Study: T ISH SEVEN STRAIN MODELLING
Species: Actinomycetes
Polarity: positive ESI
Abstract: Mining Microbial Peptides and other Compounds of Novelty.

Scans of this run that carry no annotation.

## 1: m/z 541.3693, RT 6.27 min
(99.0758,58);
(155.1083,62);
(161.1352,44);
(168.1372,70);
(206.9172,49);
(220.1750,52);
(228.1297,52);
(237.1159,54);
(243.1232,71);
(247.0490,58);
(249.1040,49);
(250.9906,55);
(255.2038,54);
(259.1014,49);
(261.1306,40);
(283.2128,42);
(284.9356,40);
(301.2249,69);
(307.2760,43);
(327.2578,40);
(398.8565,42);
(407.2428,43);
(431.2833,43);
(475.2856,41);
(482.3151,47);
(510.2453,46);
(539.3564,74);
(541.3722,999)

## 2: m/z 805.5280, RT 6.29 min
(102.0581,15);
(115.0877,17);
(133.1044,16);
(136.0793,16);
(153.1075,12);
(173.0950,11);
(198.1183,10);
(203.1812,10);
(221.1086,10);
(226.1164,10);
(245.1481,10);
(280.1542,11);
(307.2638,82);
(308.2614,14);
(323.2597,13);
(324.2614,12);
(331.1784,10);
(332.2619,18);
(333.2834,10);
(382.3089,11);
(423.2018,15);
(429.1206,11);
(435.2623,11);
(486.3324,10);
(700.3173,13);
(802.4949,15);
(803.5076,22);
(805.5292,999)

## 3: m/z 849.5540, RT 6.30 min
(135.0099,21);
(170.0297,29);
(174.1315,23);
(177.1118,21);
(177.1257,26);
(198.1201,34);
(206.9854,26);
(226.1206,29);
(235.0664,23);
(267.1983,41);
(273.1064,24);
(306.2166,29);
(307.2583,135);
(308.2650,33);
(313.1905,22);
(323.2552,70);
(324.2679,22);
(348.1219,31);
(384.2870,24);
(415.1523,23);
(449.2443,28);
(455.2148,23);
(590.2255,25);
(795.4055,24);
(845.5132,21);
(847.4439,22);
(847.5281,29);
(849.5572,999)

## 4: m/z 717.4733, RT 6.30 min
(95.0871,16);
(115.0895,11);
(133.0877,10);
(134.1384,8);
(135.1122,13);
(161.0940,10);
(177.1611,10);
(179.1475,9);
(185.1305,9);
(193.1616,11);
(210.1178,9);
(221.1430,10);
(229.1415,8);
(236.9718,10);
(237.1836,7);
(275.1956,9);
(289.2556,7);
(307.2633,87);
(322.2363,7);
(323.2585,15);
(339.0252,7);
(351.2908,17);
(352.2867,11);
(393.1912,10);
(697.0912,7);
(714.4587,14);
(715.4613,49);
(717.4756,999)

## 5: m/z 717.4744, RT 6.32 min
(97.0688,6);
(165.1659,5);
(167.1418,6);
(191.1859,5);
(245.2289,5);
(289.2510,7);
(307.2607,40);
(308.2653,28);
(309.2682,9);
(323.2524,5);
(372.1628,6);
(419.2237,9);
(601.5125,5);
(714.4331,7);
(715.4658,24);
(717.4748,999)

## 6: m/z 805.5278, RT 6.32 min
(121.1031,19);
(158.9581,18);
(198.1351,30);
(199.1328,39);
(226.1209,24);
(237.2179,20);
(243.1452,19);
(243.2020,24);
(269.2619,20);
(295.2233,24);
(298.1781,20);
(307.2643,115);
(308.2609,37);
(314.7849,27);
(315.2062,20);
(321.2411,22);
(342.1398,23);
(362.3284,21);
(421.2470,18);
(444.0813,21);
(457.1116,22);
(527.1302,19);
(571.9131,18);
(671.9480,26);
(738.3095,22);
(802.4988,36);
(803.5067,40);
(805.5278,999)

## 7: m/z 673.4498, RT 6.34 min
(102.0523,11);
(103.0757,13);
(133.0875,10);
(185.1686,10);
(186.0769,8);
(199.1382,13);
(203.0687,9);
(226.1238,7);
(229.1598,7);
(235.0245,10);
(286.8690,13);
(294.1311,8);
(299.0321,8);
(307.2612,56);
(308.2687,12);
(309.2650,12);
(321.2371,10);
(341.2032,10);
(379.1669,8);
(385.1765,10);
(428.3431,8);
(453.1996,9);
(529.3043,8);
(576.3187,8);
(671.3437,8);
(671.4361,43);
(671.5939,8);
(673.4499,999)

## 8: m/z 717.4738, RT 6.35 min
(131.0633,8);
(137.1040,7);
(142.9404,7);
(147.1177,6);
(151.0931,6);
(166.9274,6);
(177.1114,11);
(183.1231,6);
(192.1842,7);
(209.1548,7);
(240.8624,6);
(243.1275,9);
(293.1802,6);
(307.2632,146);
(308.2632,29);
(309.2778,18);
(310.2766,9);
(325.2869,9);
(351.2780,7);
(385.1814,14);
(412.1162,8);
(443.7568,6);
(639.3846,6);
(714.4534,9);
(715.3665,9);
(715.4563,46);
(717.4763,999)

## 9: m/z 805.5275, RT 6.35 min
(133.0888,14);
(136.0689,9);
(155.1751,7);
(164.1210,7);
(177.1158,9);
(198.1217,7);
(207.0668,11);
(209.1852,9);
(226.1206,26);
(237.0746,7);
(265.0768,10);
(271.2492,8);
(290.9811,7);
(292.1700,7);
(306.2614,9);
(307.2589,23);
(308.2635,35);
(309.2743,10);
(310.2684,9);
(321.2387,10);
(335.2990,8);
(368.2692,8);
(385.1751,9);
(389.1729,7);
(430.1239,15);
(550.1770,7);
(803.4841,9);
(805.5269,999)

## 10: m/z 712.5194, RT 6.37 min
(133.0979,42);
(307.2630,999);
(308.2677,213)

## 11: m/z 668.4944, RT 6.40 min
(128.1247,42);
(133.0880,83);
(177.1121,73);
(197.1654,53);
(245.2291,78);
(307.2630,999);
(308.2596,97);
(309.2766,46);
(323.2632,86);
(333.2807,90);
(385.1736,86);
(433.1930,40);
(622.0304,100);
(664.4409,82);
(665.4351,225)

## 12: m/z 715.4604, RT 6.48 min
(140.0656,15);
(141.0079,13);
(172.0308,10);
(184.0718,11);
(199.1304,16);
(203.1006,13);
(208.0983,11);
(213.0739,11);
(220.0144,14);
(226.1190,13);
(227.1708,11);
(231.1347,12);
(307.2602,20);
(315.1917,12);
(323.2586,43);
(333.2863,12);
(369.2602,11);
(373.1932,13);
(419.2322,20);
(437.2290,14);
(527.9497,12);
(532.3196,16);
(619.5046,11);
(669.4390,13);
(675.3977,11);
(691.4018,11);
(713.4388,39);
(715.4604,999)

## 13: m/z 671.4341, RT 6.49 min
(109.1020,13);
(111.0414,14);
(117.1058,12);
(128.9497,12);
(129.0166,9);
(135.1129,11);
(151.1069,9);
(155.0832,12);
(169.0997,11);
(185.1189,9);
(209.0926,12);
(262.2274,10);
(278.8427,12);
(309.2805,9);
(319.2284,12);
(323.2545,18);
(324.2592,20);
(345.2520,11);
(349.1779,9);
(351.1451,12);
(375.2658,10);
(393.2163,10);
(433.1279,9);
(551.1800,9);
(622.2271,9);
(623.0486,10);
(669.4239,14);
(671.4334,999)

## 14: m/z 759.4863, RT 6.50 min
(102.0558,6);
(126.0548,7);
(134.9995,5);
(172.1389,6);
(215.1256,7);
(226.1156,10);
(239.1492,6);
(241.1472,8);
(247.1111,5);
(251.2381,5);
(261.2130,6);
(265.2513,6);
(309.2786,7);
(310.2775,5);
(323.2556,15);
(324.2619,26);
(325.2735,7);
(343.2312,5);
(359.0213,5);
(383.1772,7);
(389.1791,6);
(425.1709,6);
(454.2062,6);
(462.2272,6);
(463.2551,9);
(739.9485,6);
(757.4654,8);
(759.4879,999)

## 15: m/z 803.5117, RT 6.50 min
(129.0678,11);
(133.0860,20);
(154.1228,10);
(162.0767,10);
(170.0345,15);
(204.0661,9);
(226.1159,46);
(230.0930,10);
(241.0806,24);
(245.1255,12);
(247.1062,11);
(272.1258,13);
(322.2451,13);
(323.2609,40);
(324.2569,48);
(325.2648,18);
(329.1248,10);
(331.1799,11);
(335.2953,11);
(341.2144,10);
(395.2871,9);
(396.2297,10);
(490.1719,9);
(659.0021,9);
(699.2686,9);
(723.4526,10);
(801.5080,17);
(803.5118,999)

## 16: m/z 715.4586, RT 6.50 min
(95.0864,5);
(107.0867,6);
(133.0847,9);
(166.0708,6);
(177.1086,9);
(183.1483,5);
(184.9919,5);
(247.2079,5);
(323.2610,21);
(324.2649,19);
(325.2631,12);
(385.1841,7);
(389.0947,5);
(416.2550,5);
(419.2289,7);
(519.2916,6);
(605.3418,6);
(650.9696,5);
(713.4899,5);
(715.4589,999)

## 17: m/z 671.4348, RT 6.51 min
(123.1149,11);
(147.1210,7);
(174.1291,7);
(194.1178,7);
(198.1189,9);
(224.8781,6);
(239.1328,8);
(259.1106,6);
(270.1027,6);
(283.1871,8);
(301.2123,10);
(309.2812,18);
(315.1371,9);
(323.2614,17);
(324.2613,16);
(325.2680,9);
(337.2391,8);
(348.8587,6);
(375.1773,15);
(375.1998,12);
(395.2134,6);
(458.7855,6);
(477.8558,8);
(614.6719,7);
(655.4402,7);
(656.3652,10);
(669.4014,8);
(671.4312,999)

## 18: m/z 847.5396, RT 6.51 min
(100.9470,54);
(120.9809,31);
(136.0728,36);
(155.1338,43);
(173.1140,48);
(196.1396,31);
(199.1344,34);
(226.1267,42);
(231.1093,34);
(240.8552,31);
(283.1210,41);
(292.0872,32);
(295.2272,49);
(299.1878,41);
(299.2506,31);
(309.1814,32);
(323.2553,60);
(350.1723,32);
(370.2610,33);
(383.1917,41);
(455.1511,34);
(489.1106,39);
(747.2933,33);
(748.4203,53);
(760.5158,39);
(843.5115,96);
(845.5223,39);
(847.5366,999)

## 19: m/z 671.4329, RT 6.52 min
(140.0841,6);
(149.1283,6);
(239.1672,5);
(254.1807,6);
(309.2735,7);
(323.2544,6);
(324.2580,7);
(325.2699,12);
(371.2556,5);
(375.1956,10);
(376.1693,5);
(623.0284,5);
(669.4232,7);
(671.4333,999)

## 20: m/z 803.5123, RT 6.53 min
(115.0851,68);
(170.0338,79);
(183.0532,74);
(183.0949,81);
(184.0744,98);
(199.1682,94);
(225.0987,73);
(226.1242,76);
(265.2533,67);
(267.0063,73);
(295.2321,57);
(309.2737,76);
(311.0966,59);
(325.0839,62);
(330.1635,77);
(340.1101,78);
(341.2185,115);
(367.0223,66);
(382.1641,70);
(384.1236,62);
(385.2051,71);
(398.2900,92);
(451.3116,61);
(632.5818,67);
(685.3931,69);
(721.9592,60);
(742.3752,69);
(803.5101,999)

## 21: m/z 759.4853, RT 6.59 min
(112.1215,38);
(115.0821,29);
(119.0812,27);
(121.0985,32);
(123.1172,32);
(133.0870,28);
(134.0892,33);
(136.0739,85);
(173.0894,35);
(176.1083,34);
(184.0714,34);
(200.9526,34);
(211.1638,26);
(226.1236,51);
(231.0982,41);
(247.1139,40);
(273.2568,33);
(277.2204,29);
(292.1371,49);
(309.2765,71);
(389.1884,28);
(459.3127,27);
(557.2083,30);
(603.2802,29);
(719.3628,29);
(738.4899,28);
(757.4669,46);
(759.4842,999)

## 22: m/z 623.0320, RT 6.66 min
(245.9374,41);
(247.9341,41);
(287.9487,42);
(289.9449,75);
(290.9282,40);
(291.9384,63);
(329.9584,41);
(331.9543,133);
(333.9481,42);
(351.9604,100);
(353.9562,50);
(393.9715,240);
(395.9667,41);
(411.9802,41);
(413.9763,145);
(415.9737,134);
(455.9881,247);
(457.9871,73);
(475.9948,248);
(477.9899,438);
(478.9884,56);
(540.0065,999);
(541.0111,126);
(558.0184,364);
(559.0193,55);
(623.0329,849)

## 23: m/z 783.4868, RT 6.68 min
(115.0893,13);
(141.0941,10);
(155.1127,10);
(161.1369,10);
(177.1146,12);
(191.1189,12);
(201.1085,10);
(203.0971,10);
(203.1899,14);
(211.1730,14);
(219.1360,13);
(231.1121,11);
(303.2260,12);
(304.2391,35);
(319.2165,11);
(324.2623,11);
(325.2749,41);
(326.2680,14);
(345.2274,10);
(395.3274,11);
(405.2116,11);
(427.2079,24);
(481.2564,11);
(538.2532,12);
(625.3917,12);
(762.5043,12);
(781.5290,107);
(783.4836,999)

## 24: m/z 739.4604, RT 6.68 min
(133.0846,11);
(161.1298,13);
(166.0873,10);
(205.1111,10);
(215.1324,8);
(229.1444,9);
(241.1145,8);
(245.2273,9);
(248.1685,8);
(275.0721,8);
(303.2343,12);
(304.2415,22);
(309.2880,9);
(325.2720,45);
(349.1741,8);
(387.2026,8);
(397.2495,8);
(442.2152,8);
(604.2620,8);
(737.5026,184);
(739.4587,999)

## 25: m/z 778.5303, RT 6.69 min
(109.0990,113);
(133.0863,405);
(147.1143,62);
(157.0829,101);
(159.1181,70);
(164.9257,105);
(165.1006,67);
(173.1313,75);
(177.1006,87);
(179.1227,74);
(195.0356,70);
(198.1248,67);
(203.1383,60);
(239.0896,74);
(281.1711,70);
(285.2154,74);
(303.2307,999);
(304.2335,253);
(314.9891,69);
(365.1668,61);
(387.9620,82);
(399.1122,64);
(409.2859,68);
(571.8641,92);
(663.3411,75);
(737.4440,70);
(776.4073,91);
(776.9526,69)

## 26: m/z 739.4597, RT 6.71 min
(125.0925,28);
(133.0826,25);
(135.0389,19);
(135.0902,21);
(142.9380,24);
(150.1039,19);
(163.1491,30);
(166.0997,28);
(191.1140,27);
(198.8613,26);
(227.1242,24);
(297.2491,22);
(299.2065,19);
(307.2685,36);
(323.2465,57);
(325.2719,77);
(395.3035,20);
(396.2488,21);
(463.3043,24);
(465.2561,28);
(479.3643,21);
(503.2410,19);
(504.1042,21);
(507.2265,29);
(524.8622,20);
(643.5448,19);
(737.5057,102);
(739.4583,999)

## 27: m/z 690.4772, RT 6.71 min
(159.1204,59);
(161.1302,151);
(187.1485,55);
(286.2271,42);
(303.2326,999);
(304.2346,160);
(305.2460,41);
(688.4285,47)

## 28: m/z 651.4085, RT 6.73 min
(133.0917,14);
(145.1133,9);
(162.1328,11);
(304.2328,10);
(323.2502,16);
(325.2727,35);
(326.2765,10);
(375.1991,25);
(647.4480,8);
(649.4490,191);
(651.4074,999)

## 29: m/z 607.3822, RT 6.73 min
(325.2731,29);
(326.2581,14);
(605.2750,23);
(605.4219,336);
(607.3788,999)

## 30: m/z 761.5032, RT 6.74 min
(133.0991,17);
(169.1548,16);
(170.0854,15);
(176.0344,14);
(183.1122,14);
(190.0911,14);
(201.1481,17);
(225.0386,15);
(226.1187,16);
(228.1331,16);
(234.1415,16);
(321.2334,17);
(323.2743,14);
(325.2679,20);
(326.2713,28);
(327.2777,20);
(343.2295,24);
(357.0797,16);
(377.0601,18);
(393.2112,19);
(401.3514,21);
(404.9919,15);
(423.1124,15);
(460.2590,15);
(538.3341,16);
(545.3327,19);
(759.5037,50);
(761.4999,999)

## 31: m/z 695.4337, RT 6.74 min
(133.0873,71);
(325.2732,999);
(326.2789,225);
(327.2797,67);
(695.4291,252)

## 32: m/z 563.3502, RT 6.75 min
(561.3917,488);
(563.3505,999)

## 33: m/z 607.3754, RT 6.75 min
(106.0628,28);
(113.0558,36);
(133.0801,50);
(159.0938,46);
(176.0591,30);
(177.1085,75);
(197.1987,36);
(198.1204,33);
(214.1572,38);
(261.2256,28);
(265.0956,31);
(265.2493,28);
(281.1578,30);
(304.2328,34);
(325.2672,241);
(327.2675,82);
(328.2116,30);
(335.0999,28);
(360.1122,27);
(373.2295,33);
(377.3239,28);
(457.2294,32);
(475.2725,31);
(488.2873,29);
(520.9811,30);
(576.3472,50);
(605.4152,255);
(607.3767,999)

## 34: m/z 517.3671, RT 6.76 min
(118.0342,9);
(142.9314,12);
(142.9581,12);
(157.0880,9);
(161.1330,19);
(175.1463,9);
(203.1187,8);
(211.1566,9);
(215.0445,11);
(231.1263,10);
(243.1941,9);
(303.2328,31);
(304.2469,20);
(323.2445,9);
(324.2621,9);
(325.2630,10);
(326.2734,9);
(369.1111,10);
(375.1892,9);
(413.2206,9);
(438.2371,9);
(441.9859,12);
(463.2408,8);
(473.1928,9);
(487.2212,9);
(514.3398,14);
(515.3530,18);
(517.3625,999)

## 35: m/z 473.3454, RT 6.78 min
(119.0855,514);
(142.9366,464);
(152.0184,626);
(154.0871,528);
(171.1233,485);
(199.0906,317);
(247.1803,310);
(261.1078,542);
(265.1356,450);
(284.2625,331);
(303.2303,457);
(308.9247,394);
(321.2192,310);
(325.2741,746);
(326.2870,443);
(347.2508,352);
(353.2613,331);
(452.7683,408);
(471.1813,492);
(471.2518,999)

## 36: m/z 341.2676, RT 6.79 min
(137.1267,999);
(179.1407,552);
(184.2096,533);
(191.1173,592);
(206.1192,514);
(212.1464,485);
(223.2091,456);
(243.0174,475);
(260.1383,465);
(270.1252,679);
(298.2706,436)

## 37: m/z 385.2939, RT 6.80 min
(148.9803,16);
(170.9895,16);
(210.9687,20);
(228.0032,16);
(233.1187,22);
(233.9210,17);
(236.0775,23);
(253.0900,24);
(295.1889,24);
(299.2605,14);
(324.3309,16);
(329.1227,23);
(337.0823,22);
(361.0638,16);
(364.1918,17);
(385.2970,999)

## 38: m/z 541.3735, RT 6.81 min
(139.1077,370);
(141.0993,398);
(142.9382,363);
(143.0773,384);
(177.1826,468);
(185.1582,412);
(199.1457,363);
(217.1339,531);
(225.0439,482);
(243.1232,692);
(245.1285,440);
(245.1491,384);
(246.0775,363);
(256.2635,503);
(283.1686,398);
(293.0703,356);
(294.0953,468);
(309.3130,426);
(313.2056,377);
(331.1554,349);
(355.2236,370);
(376.3890,370);
(452.9897,468);
(538.3198,377);
(539.2142,405);
(539.3543,999);
(539.3898,615);
(539.4247,398)

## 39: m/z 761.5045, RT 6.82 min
(115.0915,29);
(139.0455,27);
(169.1900,33);
(177.1530,25);
(183.1490,57);
(184.0664,26);
(195.1353,25);
(199.1337,39);
(226.1126,30);
(229.1527,25);
(230.0794,29);
(241.1125,24);
(308.2788,50);
(319.2214,25);
(326.2521,48);
(349.2773,43);
(350.2984,27);
(382.3408,26);
(395.2773,26);
(410.2631,25);
(503.2570,26);
(536.2523,28);
(563.1732,28);
(603.0955,24);
(613.2877,30);
(746.0517,29);
(757.5306,31);
(761.5029,999)

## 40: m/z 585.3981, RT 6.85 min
(97.0997,41);
(142.0843,39);
(142.9455,50);
(165.0874,44);
(171.1390,44);
(175.1509,37);
(207.0876,45);
(209.1078,40);
(211.0737,39);
(215.1249,46);
(217.1475,45);
(225.1106,37);
(227.1928,46);
(245.1859,39);
(251.0782,42);
(279.0999,56);
(281.1143,55);
(301.2151,50);
(329.2497,43);
(331.1905,43);
(407.2599,59);
(430.3738,37);
(446.7368,39);
(458.2932,39);
(502.3834,46);
(558.0106,71);
(583.3801,88);
(585.4062,999)

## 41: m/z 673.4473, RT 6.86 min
(95.0808,18);
(96.0957,12);
(134.0871,12);
(158.1296,13);
(171.0599,11);
(189.1166,10);
(199.1655,11);
(228.1660,12);
(230.1169,11);
(232.1729,11);
(252.9799,11);
(272.0928,22);
(305.1416,11);
(307.2682,18);
(325.2700,14);
(326.2731,14);
(335.2071,11);
(343.2261,14);
(344.2268,12);
(375.1999,15);
(395.2032,11);
(447.3089,11);
(481.2776,11);
(575.5084,13);
(579.5319,11);
(653.4341,11);
(671.4359,33);
(673.4453,999)

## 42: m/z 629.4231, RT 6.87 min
(121.1011,10);
(133.0892,10);
(153.0990,7);
(157.0961,13);
(171.1194,8);
(199.1304,15);
(221.1505,8);
(238.9329,7);
(245.0872,11);
(263.2343,6);
(264.0730,6);
(277.2122,7);
(301.2085,8);
(303.2330,9);
(308.2754,7);
(315.1389,6);
(324.2657,9);
(331.1678,8);
(331.1943,9);
(332.1869,8);
(343.2219,10);
(359.0307,12);
(424.7343,10);
(493.2105,6);
(543.1408,6);
(624.3767,9);
(627.3978,14);
(629.4213,999)

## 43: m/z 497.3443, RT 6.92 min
(111.0459,67);
(133.9729,76);
(157.0261,42);
(163.0958,55);
(169.0635,50);
(188.1570,43);
(204.1337,52);
(213.1524,40);
(223.0898,63);
(246.2169,39);
(255.2281,83);
(256.2374,50);
(263.1650,47);
(274.8067,44);
(289.1091,48);
(293.1700,72);
(303.2294,75);
(309.1188,42);
(311.0541,41);
(372.3258,45);
(453.1866,51);
(495.1938,50);
(495.2600,40);
(495.3432,60);
(497.3431,999)

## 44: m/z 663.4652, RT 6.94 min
(100.9942,33);
(115.0565,23);
(139.0987,27);
(141.0808,27);
(161.1459,23);
(178.1097,24);
(185.1380,35);
(188.0540,27);
(209.1482,24);
(215.1281,33);
(237.1899,27);
(245.1537,24);
(258.1461,24);
(279.2252,52);
(323.2509,23);
(331.9710,24);
(349.1950,22);
(364.1376,23);
(377.1686,28);
(379.2962,35);
(393.2313,23);
(395.1494,27);
(443.1843,31);
(477.1424,23);
(487.2889,26);
(622.0254,116);
(661.4554,57);
(663.4582,999)

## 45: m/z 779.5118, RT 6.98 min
(107.0827,11);
(126.0874,13);
(133.0841,19);
(136.0793,13);
(164.9255,11);
(171.1382,13);
(197.0970,16);
(201.1094,15);
(242.9509,11);
(247.2107,11);
(255.2321,57);
(256.2328,43);
(257.2426,24);
(262.1342,11);
(265.1844,14);
(269.2779,11);
(319.2290,11);
(321.2463,29);
(322.2448,25);
(323.2498,22);
(347.2577,13);
(453.2283,13);
(459.2244,11);
(513.3574,11);
(658.3568,11);
(777.5411,26);
(777.5945,16);
(779.5195,999)

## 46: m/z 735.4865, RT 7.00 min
(113.1072,6);
(133.0839,8);
(176.0716,5);
(178.1125,6);
(201.1649,7);
(203.1431,6);
(205.1610,6);
(255.2361,39);
(256.2343,19);
(265.1826,5);
(292.1549,6);
(303.2333,9);
(321.2423,46);
(322.2471,15);
(323.2592,6);
(347.2355,5);
(351.2746,10);
(409.2904,6);
(605.3434,6);
(733.4999,9);
(735.4868,999)

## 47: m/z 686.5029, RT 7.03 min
(255.2299,999);
(256.2368,225);
(257.2320,64);
(393.2065,48)

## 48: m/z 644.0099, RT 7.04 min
(255.2311,999);
(256.2354,184)

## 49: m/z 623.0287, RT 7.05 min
(255.2315,93);
(287.9469,51);
(289.9434,99);
(290.9270,56);
(291.9397,44);
(311.9504,45);
(321.2410,53);
(329.9586,56);
(331.9564,117);
(351.9565,116);
(353.9522,41);
(393.9724,216);
(395.9678,47);
(413.9775,213);
(415.9733,162);
(455.9889,184);
(457.9875,46);
(475.9966,253);
(477.9890,369);
(478.9950,39);
(540.0074,980);
(541.0105,143);
(558.0167,290);
(623.0338,999)

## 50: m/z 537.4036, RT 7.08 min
(107.0847,45);
(133.0892,44);
(194.1231,42);
(255.2293,999);
(256.2302,182);
(363.1483,53);
(497.2776,56)

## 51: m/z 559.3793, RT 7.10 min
(99.0436,99);
(111.1131,75);
(131.0853,61);
(167.1452,93);
(193.1451,104);
(205.1191,66);
(207.1067,60);
(213.0643,93);
(216.1326,55);
(261.1261,75);
(279.0902,75);
(279.2287,70);
(289.1564,71);
(295.2197,56);
(321.2550,96);
(324.2223,53);
(345.2543,68);
(353.2847,55);
(415.0280,56);
(428.3090,91);
(519.2637,58);
(538.4041,57);
(557.4112,135);
(559.3843,999)
